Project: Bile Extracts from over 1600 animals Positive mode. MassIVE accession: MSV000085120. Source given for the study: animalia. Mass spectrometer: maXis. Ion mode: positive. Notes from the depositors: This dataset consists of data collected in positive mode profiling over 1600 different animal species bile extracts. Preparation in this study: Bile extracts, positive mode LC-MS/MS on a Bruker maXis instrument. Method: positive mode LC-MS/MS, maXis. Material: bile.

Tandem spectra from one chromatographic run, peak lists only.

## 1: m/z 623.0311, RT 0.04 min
204.975; 0.034
269.938; 0.038
287.947; 0.040
289.943; 0.059
290.926; 0.048
291.936; 0.039
311.949; 0.038
329.956; 0.037
331.954; 0.098
351.959; 0.076
353.956; 0.063
373.961; 0.034
391.975; 0.037
393.970; 0.228
395.967; 0.053
413.977; 0.126
415.970; 0.136
455.986; 0.191
457.987; 0.057
475.995; 0.186
477.989; 0.412
478.983; 0.042
494.002; 0.035
540.007; 1.000
541.015; 0.112
558.016; 0.298
559.018; 0.036
623.031; 0.938

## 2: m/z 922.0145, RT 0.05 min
334.974; 0.021
677.998; 0.022
790.001; 0.035
922.017; 1.000

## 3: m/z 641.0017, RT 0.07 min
245.048; 0.192
501.152; 0.175
601.927; 0.270
602.019; 1.000
602.988; 0.182
603.035; 0.395

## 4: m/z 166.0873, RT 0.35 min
95.064; 0.110
103.057; 0.974
104.059; 0.064
105.050; 0.030
118.069; 0.029
119.071; 0.038
120.083; 1.000
121.085; 0.164
125.050; 0.026

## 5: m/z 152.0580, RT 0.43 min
97.081; 0.081
107.014; 0.086
107.035; 0.160
107.052; 0.161
108.031; 0.115
110.040; 0.567
128.047; 0.186
135.032; 1.000
152.056; 0.725

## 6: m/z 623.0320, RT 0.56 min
204.977; 0.047
287.946; 0.039
289.939; 0.061
290.932; 0.040
291.942; 0.047
331.949; 0.100
333.950; 0.040
351.956; 0.070
353.958; 0.051
373.962; 0.041
393.970; 0.202
395.967; 0.048
411.982; 0.038
413.975; 0.152
415.973; 0.141
416.964; 0.033
455.988; 0.194
457.982; 0.062
475.996; 0.199
477.989; 0.414
478.981; 0.051
540.007; 1.000
541.005; 0.127
558.017; 0.342
559.014; 0.034
623.033; 0.964

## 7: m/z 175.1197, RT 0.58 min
103.062; 0.067
116.072; 0.153
120.044; 0.044
128.053; 0.260
129.060; 0.139
129.998; 0.067
130.067; 1.000
130.097; 0.084
131.067; 0.183
132.082; 0.143
145.077; 0.579
146.063; 0.167
147.059; 0.041
151.017; 0.044
156.057; 0.070
173.007; 0.054
173.043; 0.092
173.074; 0.787
175.119; 0.053

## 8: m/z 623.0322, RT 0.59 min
125.993; 0.037
248.977; 0.032
269.939; 0.045
287.948; 0.048
289.945; 0.064
290.929; 0.050
291.940; 0.037
329.960; 0.045
331.953; 0.129
349.965; 0.038
351.957; 0.069
353.954; 0.053
373.964; 0.053
393.968; 0.199
395.967; 0.039
411.981; 0.038
413.980; 0.144
415.967; 0.131
455.988; 0.167
457.976; 0.061
475.993; 0.200
477.990; 0.352
478.988; 0.057
540.006; 1.000
541.008; 0.116
558.017; 0.311
559.029; 0.035
623.031; 0.925

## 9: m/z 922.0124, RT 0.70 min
116.074; 0.074
175.120; 0.049
242.091; 0.037
247.132; 0.042
301.151; 0.037
342.098; 0.035
346.127; 0.038
539.176; 0.037
548.164; 0.037
622.032; 0.041
654.055; 0.037
922.010; 1.000

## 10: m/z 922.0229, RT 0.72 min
147.122; 0.068
175.123; 0.180
186.107; 0.043
235.097; 0.035
238.072; 0.048
268.111; 0.038
337.146; 0.069
378.142; 0.037
565.825; 0.036
622.039; 0.038
813.200; 0.037
922.014; 1.000

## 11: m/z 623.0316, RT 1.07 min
125.993; 0.043
269.937; 0.047
287.948; 0.056
289.942; 0.080
290.926; 0.039
291.941; 0.044
329.955; 0.037
331.955; 0.117
333.949; 0.045
351.960; 0.092
353.956; 0.056
373.962; 0.053
393.971; 0.232
395.965; 0.052
411.983; 0.038
413.977; 0.167
415.971; 0.160
416.953; 0.041
455.988; 0.210
457.985; 0.057
475.994; 0.261
477.989; 0.386
478.982; 0.055
540.006; 1.000
541.014; 0.120
558.016; 0.303
559.017; 0.037
623.032; 0.960

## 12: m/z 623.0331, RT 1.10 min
204.976; 0.039
269.935; 0.044
287.946; 0.047
289.944; 0.084
290.929; 0.065
291.938; 0.051
309.949; 0.038
329.959; 0.062
331.952; 0.150
333.947; 0.048
349.966; 0.043
351.960; 0.108
353.955; 0.046
373.963; 0.042
393.970; 0.245
395.965; 0.054
413.977; 0.127
415.971; 0.144
455.987; 0.212
457.980; 0.078
475.996; 0.247
477.990; 0.414
478.987; 0.039
540.006; 1.000
541.007; 0.118
558.019; 0.352
559.016; 0.042
623.033; 0.961

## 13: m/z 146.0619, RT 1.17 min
117.062; 0.042
118.069; 0.218
136.108; 0.039
144.087; 0.113
146.061; 1.000

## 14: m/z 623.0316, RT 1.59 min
125.995; 0.039
269.938; 0.039
287.945; 0.054
289.942; 0.073
290.927; 0.034
291.939; 0.048
309.948; 0.037
329.959; 0.043
331.952; 0.119
333.949; 0.050
351.962; 0.088
353.954; 0.056
373.965; 0.044
393.972; 0.218
395.967; 0.042
411.983; 0.036
413.975; 0.165
415.971; 0.128
416.958; 0.040
455.986; 0.233
457.983; 0.060
475.994; 0.222
477.990; 0.366
540.006; 1.000
541.009; 0.103
558.019; 0.354
559.023; 0.051
623.032; 0.900

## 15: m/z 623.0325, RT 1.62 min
125.993; 0.041
269.935; 0.039
287.948; 0.047
289.942; 0.077
290.929; 0.042
291.939; 0.039
309.952; 0.040
329.962; 0.036
331.952; 0.098
333.952; 0.050
351.962; 0.082
352.940; 0.036
353.955; 0.048
373.961; 0.054
393.971; 0.257
395.965; 0.044
413.976; 0.182
415.976; 0.140
455.989; 0.201
457.980; 0.055
475.993; 0.208
477.989; 0.432
478.985; 0.040
540.007; 1.000
541.011; 0.105
558.017; 0.340
559.014; 0.038
623.031; 0.871

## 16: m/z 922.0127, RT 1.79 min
164.081; 0.020
177.070; 0.023
252.078; 0.021
555.564; 0.026
622.013; 0.021
653.400; 0.022
922.015; 1.000

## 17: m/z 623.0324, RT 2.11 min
125.993; 0.039
204.975; 0.036
287.948; 0.038
289.942; 0.075
290.932; 0.041
291.937; 0.049
329.956; 0.043
331.955; 0.135
333.949; 0.036
349.960; 0.036
351.959; 0.096
353.956; 0.048
373.961; 0.040
393.969; 0.216
395.964; 0.039
413.977; 0.157
415.970; 0.125
455.985; 0.224
457.983; 0.052
475.996; 0.227
477.987; 0.368
478.985; 0.048
494.005; 0.039
540.006; 1.000
541.010; 0.109
558.016; 0.341
559.017; 0.047
623.032; 0.921

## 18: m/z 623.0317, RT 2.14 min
125.993; 0.039
245.938; 0.040
269.938; 0.040
274.930; 0.038
289.940; 0.073
290.931; 0.034
291.938; 0.037
292.923; 0.035
331.953; 0.133
333.951; 0.042
351.960; 0.094
353.951; 0.039
373.964; 0.037
393.970; 0.243
395.968; 0.043
413.978; 0.152
414.967; 0.039
415.971; 0.166
455.985; 0.186
457.983; 0.063
475.992; 0.241
477.987; 0.409
478.986; 0.043
540.006; 1.000
541.010; 0.131
558.017; 0.345
559.021; 0.041
623.032; 0.921

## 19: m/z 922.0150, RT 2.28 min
175.023; 0.019
270.182; 0.020
287.094; 0.032
301.126; 0.022
301.164; 0.021
305.067; 0.024
308.158; 0.020
468.165; 0.022
496.227; 0.019
565.934; 0.020
621.992; 0.020
677.949; 0.025
922.018; 1.000

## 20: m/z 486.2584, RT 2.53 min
116.069; 0.095
132.086; 0.062
132.104; 0.158
134.007; 0.053
141.070; 0.113
156.107; 0.138
185.074; 0.054
187.112; 0.139
188.122; 0.053
197.132; 0.341
198.066; 0.059
198.134; 0.077
201.077; 0.055
201.124; 1.000
202.126; 0.093
216.083; 0.054
229.088; 0.157
229.120; 0.570
241.103; 0.055
243.128; 0.226
259.095; 0.055
266.124; 0.056
284.147; 0.054
300.155; 0.248
301.154; 0.113
302.158; 0.077
323.130; 0.066
396.138; 0.056

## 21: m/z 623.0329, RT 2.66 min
125.994; 0.035
247.933; 0.034
269.935; 0.044
287.948; 0.047
289.946; 0.066
290.927; 0.042
291.942; 0.047
329.960; 0.039
331.953; 0.112
333.948; 0.041
351.959; 0.075
352.942; 0.040
353.957; 0.050
373.961; 0.049
393.968; 0.202
395.966; 0.048
413.975; 0.144
415.971; 0.133
455.988; 0.184
457.984; 0.058
475.995; 0.194
477.989; 0.401
478.986; 0.054
540.006; 1.000
541.012; 0.088
558.017; 0.328
559.028; 0.039
623.031; 0.906

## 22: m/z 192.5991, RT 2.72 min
95.065; 0.049
97.084; 0.032
103.056; 0.037
107.056; 0.044
110.025; 0.060
110.074; 1.000
111.076; 0.101
113.036; 0.048
120.053; 0.058
120.083; 0.348
120.109; 0.028
122.073; 0.036
135.043; 0.086
135.094; 0.035
139.977; 0.030
140.053; 0.050
148.074; 0.069
149.088; 0.040
152.034; 0.027
153.073; 0.059
156.043; 0.043
156.078; 0.473
157.080; 0.043
167.094; 0.078
171.065; 0.029
178.072; 0.031
178.138; 0.043
179.092; 0.036

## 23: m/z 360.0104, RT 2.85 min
116.067; 0.170
120.084; 0.120
130.072; 0.078
137.040; 0.078
170.060; 0.106
184.096; 0.094
201.093; 0.101
201.126; 0.118
202.122; 0.120
211.072; 0.088
213.100; 0.192
213.122; 0.219
217.134; 0.352
219.148; 0.148
221.135; 0.106
224.082; 0.098
224.120; 0.092
242.129; 1.000
243.144; 0.151
245.116; 0.096
269.138; 0.135
288.142; 0.293
290.142; 0.078
315.089; 0.084
315.124; 0.217
343.092; 0.170
358.148; 0.102
358.191; 0.078

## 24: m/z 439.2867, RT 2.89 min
116.073; 0.123
136.122; 0.038
152.079; 0.046
155.001; 0.037
155.991; 0.038
167.092; 0.045
167.109; 0.037
168.100; 0.039
185.091; 0.050
193.102; 0.041
199.142; 0.051
199.186; 0.046
208.042; 0.037
209.090; 0.037
211.146; 0.044
213.051; 0.040
213.125; 1.000
214.124; 0.108
221.102; 0.037
230.138; 0.059
231.027; 0.039
253.141; 0.050
271.069; 0.038
289.154; 0.051
292.116; 0.047
332.140; 0.045
437.183; 0.054
437.236; 0.051

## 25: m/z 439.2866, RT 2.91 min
110.069; 0.046
112.021; 0.040
116.073; 0.109
152.064; 0.041
173.062; 0.039
183.149; 0.057
194.096; 0.039
195.126; 0.048
199.177; 0.104
204.064; 0.041
211.111; 0.057
213.123; 1.000
214.128; 0.095
230.142; 0.047
233.001; 0.059
245.093; 0.050
247.105; 0.061
265.112; 0.049
265.166; 0.041
281.149; 0.038
303.047; 0.050
306.051; 0.054
342.095; 0.039
373.090; 0.038
374.298; 0.038
387.187; 0.046
416.083; 0.060
437.233; 0.136

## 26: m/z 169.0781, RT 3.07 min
106.066; 0.006
109.050; 0.007
110.075; 0.019
115.056; 0.154
117.057; 0.010
140.023; 0.006
140.046; 0.010
142.069; 0.044
142.988; 0.007
143.065; 0.015
144.057; 0.006
153.071; 0.007
169.077; 1.000

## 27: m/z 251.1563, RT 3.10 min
95.063; 0.068
101.106; 0.074
110.074; 0.169
111.096; 0.062
116.074; 0.171
127.072; 0.047
128.112; 0.120
129.102; 1.000
130.105; 0.066
140.088; 0.051
167.070; 0.060
169.071; 0.045
169.095; 0.200
173.130; 0.329
176.082; 0.051
177.091; 0.041
182.105; 0.052
183.093; 0.050
186.125; 0.480
187.111; 0.061
187.133; 0.044
197.093; 0.047
197.112; 0.058
204.129; 0.053
222.069; 0.064
223.948; 0.041
225.092; 0.056
235.112; 0.042

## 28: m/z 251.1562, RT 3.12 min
108.084; 0.030
110.072; 0.101
113.069; 0.029
116.068; 0.103
117.001; 0.043
124.041; 0.035
128.110; 0.079
129.105; 1.000
130.104; 0.059
141.100; 0.071
156.082; 0.029
167.060; 0.035
169.097; 0.147
171.056; 0.029
173.129; 0.276
174.133; 0.061
178.060; 0.029
179.121; 0.031
182.097; 0.037
183.108; 0.033
186.124; 0.288
187.115; 0.031
196.089; 0.031
209.133; 0.037
214.123; 0.038
228.116; 0.031
241.030; 0.060
244.172; 0.040

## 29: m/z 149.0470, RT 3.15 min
103.055; 0.762
114.970; 0.638
133.014; 0.943
144.078; 0.819
149.048; 1.000

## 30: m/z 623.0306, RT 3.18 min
267.942; 0.043
269.938; 0.042
287.946; 0.042
289.945; 0.088
290.928; 0.047
291.939; 0.066
309.956; 0.035
311.947; 0.040
329.959; 0.040
331.952; 0.114
333.951; 0.042
351.961; 0.099
353.958; 0.048
373.966; 0.047
391.970; 0.042
393.969; 0.233
413.977; 0.163
415.973; 0.151
455.988; 0.218
457.982; 0.080
475.994; 0.264
477.990; 0.370
478.992; 0.050
540.006; 1.000
541.009; 0.139
558.017; 0.343
559.018; 0.045
623.032; 0.910

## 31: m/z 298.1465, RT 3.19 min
110.071; 0.296
116.073; 0.989
122.071; 0.406
136.072; 0.088
150.070; 0.073
155.077; 0.133
162.065; 0.097
164.087; 0.113
167.094; 0.474
178.061; 0.579
179.097; 0.128
185.074; 0.307
187.077; 0.099
195.088; 1.000
196.093; 0.107
201.072; 0.080
201.097; 0.086
207.093; 0.141
213.067; 0.188
213.102; 0.075
235.132; 0.073
253.093; 0.134
254.099; 0.078
254.135; 0.072
265.103; 0.091
271.101; 0.073
283.093; 0.074
292.105; 0.085

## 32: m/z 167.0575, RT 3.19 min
97.080; 0.276
103.058; 0.263
115.058; 1.000
124.040; 0.311
139.122; 0.232

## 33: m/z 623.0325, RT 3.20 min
125.993; 0.036
287.949; 0.062
289.946; 0.076
290.929; 0.046
291.934; 0.043
311.950; 0.048
329.959; 0.040
331.952; 0.109
333.948; 0.039
349.965; 0.046
351.960; 0.102
353.956; 0.062
373.965; 0.042
391.973; 0.036
393.970; 0.256
395.969; 0.055
413.978; 0.142
415.969; 0.125
455.989; 0.201
457.983; 0.064
475.993; 0.251
477.988; 0.428
478.987; 0.057
540.006; 1.000
541.012; 0.129
558.018; 0.349
559.016; 0.044
623.032; 0.892

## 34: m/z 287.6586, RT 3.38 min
110.074; 0.749
123.059; 0.104
129.105; 0.059
156.081; 0.078
157.086; 0.086
166.063; 0.069
167.095; 0.212
168.089; 0.083
175.093; 0.071
178.065; 0.097
178.148; 0.074
195.090; 0.139
202.111; 0.093
223.169; 0.079
234.126; 0.119
235.118; 0.133
235.158; 0.062
247.131; 0.423
248.125; 0.083
253.095; 0.093
253.133; 0.090
258.099; 0.317
259.094; 0.120
271.122; 1.000
272.127; 0.268
273.124; 0.052
275.127; 0.242
276.137; 0.055

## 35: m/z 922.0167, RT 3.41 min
146.169; 0.115
156.080; 0.032
429.255; 0.047
453.962; 0.051
478.266; 0.037
520.254; 0.032
565.963; 0.049
567.192; 0.034
576.260; 0.048
678.007; 0.032
790.011; 0.045
807.934; 0.034
922.013; 1.000

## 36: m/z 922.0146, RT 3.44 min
230.148; 0.035
253.143; 0.045
272.098; 0.037
299.110; 0.038
314.118; 0.046
323.090; 0.039
429.270; 0.044
444.150; 0.043
460.243; 0.041
554.264; 0.052
554.310; 0.054
576.269; 0.056
618.129; 0.036
789.847; 0.043
789.981; 0.086
922.009; 1.000

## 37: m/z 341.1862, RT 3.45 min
102.064; 0.080
108.016; 0.195
110.076; 0.193
117.075; 0.065
126.023; 1.000
128.023; 0.111
129.107; 0.095
137.069; 0.064
140.140; 0.071
152.068; 0.074
157.081; 0.063
171.074; 0.069
176.109; 0.068
180.071; 0.073
181.128; 0.074
187.085; 0.071
192.089; 0.092
208.063; 0.140
210.127; 0.094
212.063; 0.066
213.070; 0.109
226.144; 0.069
239.074; 0.083
249.103; 0.107
259.115; 0.092
267.131; 0.071
285.112; 0.068
327.079; 0.118

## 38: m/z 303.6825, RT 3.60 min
95.066; 0.086
105.075; 0.047
107.039; 0.045
108.011; 0.142
110.076; 0.063
114.066; 0.053
119.057; 0.046
119.092; 0.047
125.981; 0.061
126.023; 1.000
127.117; 0.044
133.098; 0.045
156.077; 0.060
157.103; 0.083
193.072; 0.059
199.987; 0.043
210.094; 0.059
215.153; 0.043
218.003; 0.052
233.174; 0.043
242.129; 0.042
242.161; 0.050
242.182; 0.063
246.108; 0.048
270.185; 0.087
283.202; 0.060
293.134; 0.044
301.217; 0.049

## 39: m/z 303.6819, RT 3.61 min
96.045; 0.029
107.092; 0.042
108.015; 0.174
119.095; 0.030
125.977; 0.035
126.024; 1.000
127.024; 0.071
128.022; 0.085
130.070; 0.029
133.102; 0.030
147.112; 0.029
156.085; 0.040
160.043; 0.036
182.089; 0.038
186.140; 0.039
190.151; 0.032
199.988; 0.048
204.087; 0.030
222.104; 0.027
235.158; 0.030
260.131; 0.027
261.091; 0.029
264.186; 0.073
268.123; 0.030
275.146; 0.028
295.212; 0.035
301.219; 0.049
302.166; 0.038

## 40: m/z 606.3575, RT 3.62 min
130.087; 0.011
175.087; 0.011
208.060; 0.014
265.182; 0.015
326.150; 0.012
330.081; 0.015
335.231; 0.014
353.245; 0.013
426.662; 0.011
436.325; 0.013
460.229; 0.018
477.277; 0.020
481.246; 0.022
481.299; 0.049
481.337; 0.120
482.308; 0.023
482.349; 0.054
550.193; 0.021
561.333; 0.073
562.224; 0.015
562.345; 0.049
563.329; 0.016
566.211; 0.013
584.227; 0.014
589.352; 0.037
590.316; 0.013
590.352; 0.015
606.357; 1.000

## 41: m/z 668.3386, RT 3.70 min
148.009; 0.054
187.142; 0.048
213.127; 0.070
227.178; 0.065
310.177; 0.058
462.244; 0.061
480.248; 0.051
503.227; 0.048
522.352; 0.158
523.346; 0.063
540.364; 0.085
541.364; 0.066
543.319; 0.545
544.248; 0.050
544.298; 0.189
544.331; 0.197
545.325; 0.103
622.029; 0.176
623.044; 0.049
632.239; 0.048
632.309; 0.052
647.358; 0.292
648.298; 0.062
648.353; 0.182
650.342; 0.087
651.321; 0.077
666.278; 0.066
668.336; 1.000

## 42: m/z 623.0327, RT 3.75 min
204.973; 0.041
247.935; 0.041
269.936; 0.045
287.946; 0.041
289.941; 0.074
290.923; 0.045
291.938; 0.042
311.949; 0.041
329.959; 0.042
331.954; 0.124
333.945; 0.042
351.958; 0.080
352.947; 0.038
353.953; 0.054
393.971; 0.210
395.968; 0.056
413.977; 0.141
415.974; 0.132
455.987; 0.223
457.982; 0.055
475.995; 0.215
477.989; 0.401
478.989; 0.066
540.006; 1.000
541.012; 0.120
558.017; 0.304
559.015; 0.050
623.033; 0.950

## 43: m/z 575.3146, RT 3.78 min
110.074; 0.009
143.085; 0.007
148.006; 0.008
171.118; 0.007
180.108; 0.009
199.152; 0.010
202.113; 0.006
217.142; 0.012
227.142; 0.006
233.140; 0.012
234.145; 0.011
319.249; 0.007
337.248; 0.009
433.286; 0.012
434.286; 0.007
449.317; 0.010
450.200; 0.020
450.298; 0.295
451.301; 0.076
452.301; 0.024
454.285; 0.007
462.263; 0.014
463.264; 0.007
554.234; 0.014
558.291; 0.007
573.214; 0.010
573.318; 0.007
575.314; 1.000

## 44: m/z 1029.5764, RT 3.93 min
335.235; 0.139
336.238; 0.038
353.247; 0.051
460.251; 0.256
461.253; 0.079
462.264; 0.137
463.268; 0.037
478.261; 0.508
479.265; 0.153
480.270; 0.086
481.276; 0.021
496.272; 1.000
497.275; 0.301
498.274; 0.104
499.278; 0.021
514.282; 0.490
515.287; 0.152
516.287; 0.068
1027.563; 0.086
1029.566; 0.029

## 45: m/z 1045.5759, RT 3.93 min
255.209; 0.026
335.236; 0.200
336.239; 0.059
353.243; 0.046
378.170; 0.029
411.250; 0.032
460.250; 0.429
461.253; 0.153
462.262; 0.073
476.248; 0.024
478.262; 0.862
479.266; 0.253
480.268; 0.092
496.271; 1.000
497.276; 0.277
498.272; 0.105
512.266; 0.032
514.282; 0.749
515.288; 0.222
516.284; 0.068
532.293; 0.359
533.298; 0.128
536.266; 0.318
537.267; 0.077
554.277; 0.031
1027.557; 0.062
1028.566; 0.042
1045.572; 0.041

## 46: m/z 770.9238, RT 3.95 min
126.022; 0.021
335.234; 0.204
336.238; 0.051
353.245; 0.109
354.249; 0.026
371.260; 0.039
460.250; 0.294
461.257; 0.080
462.255; 0.049
478.262; 0.577
479.264; 0.151
480.267; 0.066
496.271; 1.000
497.275; 0.300
498.272; 0.106
514.281; 0.490
515.286; 0.155
516.284; 0.050

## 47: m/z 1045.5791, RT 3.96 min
255.208; 0.025
460.248; 0.072
461.252; 0.034
478.172; 0.028
478.261; 0.249
479.263; 0.067
480.264; 0.041
494.260; 0.027
496.272; 0.516
497.277; 0.132
498.276; 0.051
512.263; 0.032
514.281; 1.000
515.285; 0.265
516.288; 0.103
530.282; 0.052
531.281; 0.029
532.291; 0.360
533.299; 0.108
534.281; 0.037
536.265; 0.441
537.266; 0.083
538.270; 0.024
1027.568; 0.140
1028.567; 0.103
1029.560; 0.059
1030.577; 0.024
1045.577; 0.072

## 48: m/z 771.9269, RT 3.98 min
126.022; 0.050
208.066; 0.078
335.236; 0.331
336.237; 0.110
337.244; 0.042
353.246; 0.083
371.258; 0.062
460.249; 0.444
461.250; 0.133
462.263; 0.298
463.269; 0.102
464.278; 0.214
478.260; 0.682
479.258; 0.220
480.272; 0.250
481.274; 0.065
496.270; 1.000
497.274; 0.322
498.279; 0.171
499.278; 0.044
514.283; 0.507
515.287; 0.176
516.291; 0.053
518.248; 0.048
536.262; 0.201
537.236; 0.055
537.278; 0.050
538.278; 0.059

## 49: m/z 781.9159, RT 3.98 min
208.068; 0.122
335.232; 0.234
337.249; 0.342
460.250; 0.364
462.268; 0.920
463.273; 0.300
464.224; 0.186
464.279; 1.000
465.281; 0.265
466.276; 0.109
478.262; 0.457
479.262; 0.168
480.245; 0.191
480.276; 0.498
481.277; 0.191
482.287; 0.102
496.273; 0.350
498.289; 0.190
500.211; 0.137
505.277; 0.239
506.270; 0.116
514.281; 0.248
516.299; 0.150
520.268; 0.119
523.282; 0.127
536.268; 0.358
538.276; 0.484
539.283; 0.191

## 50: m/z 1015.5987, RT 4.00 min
319.242; 0.026
337.252; 0.164
338.255; 0.043
460.249; 0.030
462.265; 1.000
463.269; 0.301
464.274; 0.122
465.280; 0.028
480.276; 0.356
481.279; 0.109
482.279; 0.035
498.286; 0.200
499.290; 0.056
516.296; 0.061

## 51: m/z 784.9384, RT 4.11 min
208.065; 0.023
319.240; 0.026
337.252; 0.217
338.253; 0.063
413.264; 0.052
462.266; 1.000
463.270; 0.330
464.272; 0.091
480.277; 0.685
481.281; 0.216
482.277; 0.084
484.246; 0.022
498.288; 0.309
499.294; 0.101
500.282; 0.043
502.265; 0.051
516.299; 0.170
517.303; 0.066
518.300; 0.022
520.268; 0.206
521.273; 0.064
538.278; 0.704
539.286; 0.236
540.285; 0.070
